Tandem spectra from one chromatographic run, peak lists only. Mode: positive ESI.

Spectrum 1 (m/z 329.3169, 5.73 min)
#m/z, Height
137.1377, 88
149.0921, 120
151.1372, 65
151.1692, 76
165.0060, 119
180.0609, 79
193.1932, 70
195.1500, 114
202.1456, 64
208.1716, 77
211.2014, 55
223.0653, 75
268.2578, 999
268.3001, 64
268.7100, 66
269.2537, 77
269.3111, 65
269.8835, 74
279.0913, 61
283.0982, 125

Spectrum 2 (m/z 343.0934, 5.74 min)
#m/z, Height
96.0398, 103
97.0503, 50
109.0993, 79
112.0743, 65
114.0575, 62
149.1010, 64
165.9758, 197
166.9853, 67
167.9743, 54
193.0302, 50
200.0403, 51
219.0007, 57
228.0316, 89
233.0184, 127
243.0054, 73
244.0036, 54
261.0159, 999
261.0714, 151
262.0211, 230
263.0121, 128
288.0959, 58
343.0970, 67

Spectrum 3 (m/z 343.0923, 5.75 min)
#m/z, Height
105.0264, 69
110.0550, 85
154.0820, 68
161.0116, 67
165.9782, 205
166.9916, 129
200.0421, 76
207.0544, 78
233.9610, 66
236.0141, 65
260.9155, 73
260.9514, 133
261.0173, 999
261.0643, 106
261.9820, 69
262.0206, 229
262.0633, 70
263.0000, 130
263.0188, 121
264.0197, 76
266.0187, 76
321.0673, 69

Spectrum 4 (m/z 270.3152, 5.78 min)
#m/z, Height
95.0886, 76
100.9839, 93
110.0564, 62
114.9157, 54
119.0869, 60
144.1212, 63
150.1215, 61
158.1850, 557
159.1270, 65
159.1957, 154
168.0026, 66
185.0716, 74
198.1238, 65
209.0437, 56
213.1985, 83
226.0115, 49
226.1922, 61
240.2574, 76
241.0690, 69
245.0326, 63
255.2743, 91
270.3184, 999

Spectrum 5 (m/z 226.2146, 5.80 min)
#m/z, Height
102.0674, 87
102.0850, 91
119.0849, 85
124.1080, 57
140.0797, 41
144.1321, 999
144.1904, 74
145.1401, 340
168.9992, 63
197.0974, 89
208.0314, 74

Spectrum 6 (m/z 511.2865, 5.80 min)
#m/z, Height
143.0778, 737
149.0164, 817
167.9465, 872
175.0388, 999
175.1041, 555
190.0485, 642
193.0684, 587
207.8878, 603
233.0864, 515
276.1692, 721
287.0124, 666
295.1289, 539
300.0630, 642
325.1408, 928
331.0177, 531
383.0488, 507
385.2880, 484
394.2991, 476
428.1866, 476
451.2339, 817
493.0206, 737
493.2552, 793

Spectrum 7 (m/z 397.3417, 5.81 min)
#m/z, Height
98.1015, 110
107.0740, 112
123.1230, 101
129.0961, 614
130.0852, 999
131.0878, 266
132.0352, 99
132.0853, 133
135.1163, 121
147.1104, 610
168.1346, 104
176.9158, 110
229.1708, 135
250.2455, 216
254.1080, 110
269.0207, 130
356.1422, 102
361.3064, 141
363.3146, 126
376.9803, 104
379.2957, 130
392.0486, 98

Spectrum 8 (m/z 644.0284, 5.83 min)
#m/z, Height
109.0632, 247
166.0912, 220
177.0871, 320
297.1466, 241
311.2035, 288
319.7419, 302
338.0975, 234
355.1403, 999
356.1532, 268
364.1551, 223
392.1942, 202
421.0559, 220
439.0963, 236
475.1877, 283
542.6368, 210
589.3032, 228
602.0098, 352
603.3182, 469
604.0948, 223
604.2927, 304
621.2923, 268
623.2467, 393

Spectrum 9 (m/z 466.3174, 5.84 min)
#m/z, Height
100.1118, 158
106.0526, 310
106.0773, 191
171.0658, 170
180.0790, 356
197.1007, 178
231.1195, 151
243.1345, 186
268.1056, 370
304.1335, 263
305.6966, 158
324.1942, 999
325.1718, 197
325.2062, 345
325.2515, 202
350.1456, 206
350.1805, 208
351.1808, 194
367.1965, 280
367.2252, 249
449.2852, 169
450.2827, 180

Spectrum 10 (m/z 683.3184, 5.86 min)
#m/z, Height
157.0782, 673
191.1076, 475
200.0675, 694
221.1050, 666
264.1624, 510
290.2492, 482
316.2346, 843
321.1383, 539
337.2035, 999
357.1702, 666
371.1250, 539
399.2750, 638
402.2028, 786
417.1562, 928
428.1884, 560
484.0564, 588
491.2617, 680
500.0024, 510
581.2914, 687
587.3649, 638
658.3868, 496
681.2407, 517

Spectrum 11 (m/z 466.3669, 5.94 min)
#m/z, Height
100.1070, 57
163.1035, 26
171.0182, 21
177.0741, 22
177.1242, 23
177.9858, 22
190.0693, 38
191.1414, 136
192.1301, 25
199.1268, 27
226.1182, 26
239.1061, 22
250.0605, 33
325.2044, 37
339.2382, 36
354.2589, 24
367.1825, 23
367.2511, 999
368.2628, 249
369.1748, 30
369.2515, 37
381.1255, 24

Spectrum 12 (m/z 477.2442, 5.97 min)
#m/z, Height
151.0668, 89
173.0957, 80
187.1401, 89
196.9545, 68
206.8872, 69
221.0277, 59
225.0428, 65
253.1219, 90
308.0899, 67
309.0389, 70
311.0357, 122
313.2057, 180
323.1715, 83
331.2217, 60
332.1897, 59
342.3242, 62
353.1101, 82
366.0615, 62
397.1799, 260
411.1601, 75
431.2072, 117
477.2467, 999

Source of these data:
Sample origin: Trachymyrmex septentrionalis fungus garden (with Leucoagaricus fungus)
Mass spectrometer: maXis
Setting: North Carolina (colony collection site)
Extract: dichloromethane-methanol 2:1
Method: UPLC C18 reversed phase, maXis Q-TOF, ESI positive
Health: healthy
Material: fungus garden
Latitude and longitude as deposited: 34.39 N, 79.00 W
Project: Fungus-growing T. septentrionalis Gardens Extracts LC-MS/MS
